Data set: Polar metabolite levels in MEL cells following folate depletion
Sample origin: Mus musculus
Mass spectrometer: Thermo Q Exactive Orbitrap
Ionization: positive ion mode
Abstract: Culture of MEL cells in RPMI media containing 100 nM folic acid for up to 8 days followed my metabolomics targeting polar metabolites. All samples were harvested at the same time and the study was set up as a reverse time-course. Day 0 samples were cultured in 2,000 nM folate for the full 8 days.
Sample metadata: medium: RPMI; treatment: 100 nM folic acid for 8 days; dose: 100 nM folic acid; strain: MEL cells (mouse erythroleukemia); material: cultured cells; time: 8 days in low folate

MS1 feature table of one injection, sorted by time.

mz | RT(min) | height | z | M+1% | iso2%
715.144 | 14.01 | 1.1e5 | - | - | -
933.345 | 14.01 | 9.4e4 | - | - | -
156.150 | 14.01 | 9.3e4 | - | - | -
142.086 | 14.01 | 5.5e4 | - | - | -
835.203 | 14.03 | 8.5e4 | - | - | -
210.196 | 14.11 | 2.7e5 | - | - | -
162.929 | 14.11 | 8.6e4 | - | - | -
197.017 | 14.11 | 7.4e4 | - | - | -
185.165 | 14.11 | 6.9e4 | - | - | -
252.144 | 14.11 | 6.4e4 | - | - | -
202.922 | 14.11 | 6.2e4 | - | - | -
120.102 | 14.11 | 6.1e4 | - | - | -
184.181 | 14.13 | 4.8e5 | 1 | 12 | -
144.927 | 14.13 | 8.5e4 | - | - | -
881.714 | 14.13 | 7.4e4 | - | - | -
175.110 | 14.16 | 5.1e5 | - | - | -
175.129 | 14.16 | 1.8e5 | - | - | -
70.065 | 14.18 | 3.0e5 | - | - | -
138.105 | 14.18 | 1.6e5 | - | - | -
464.373 | 14.18 | 6.6e4 | - | - | -
933.522 | 14.21 | 1.3e5 | - | - | -
155.990 | 14.21 | 6.4e4 | - | - | -
129.113 | 14.23 | 1.2e5 | - | - | -
147.162 | 14.23 | 7.0e4 | - | - | -
175.058 | 14.25 | 1.7e5 | - | - | -
779.337 | 14.25 | 1.4e5 | - | - | -
245.233 | 14.25 | 1.3e5 | - | - | -
217.191 | 14.25 | 9.3e4 | - | - | -
279.093 | 14.25 | 6.3e4 | - | - | -
253.096 | 14.28 | 8.7e4 | - | - | -
126.055 | 14.28 | 6.3e4 | - | - | -
73.063 | 14.28 | 6.0e4 | - | - | -
157.108 | 14.30 | 9.8e4 | - | - | -
714.475 | 14.33 | 2.8e5 | - | - | -
393.194 | 14.33 | 1.7e5 | - | - | -
558.986 | 14.33 | 1.4e5 | - | - | -
415.176 | 14.33 | 8.2e4 | 1 | 7 | -
241.065 | 14.33 | 8.0e4 | - | - | -
102.055 | 14.33 | 8.0e4 | - | - | -
228.232 | 14.33 | 7.7e4 | - | - | -
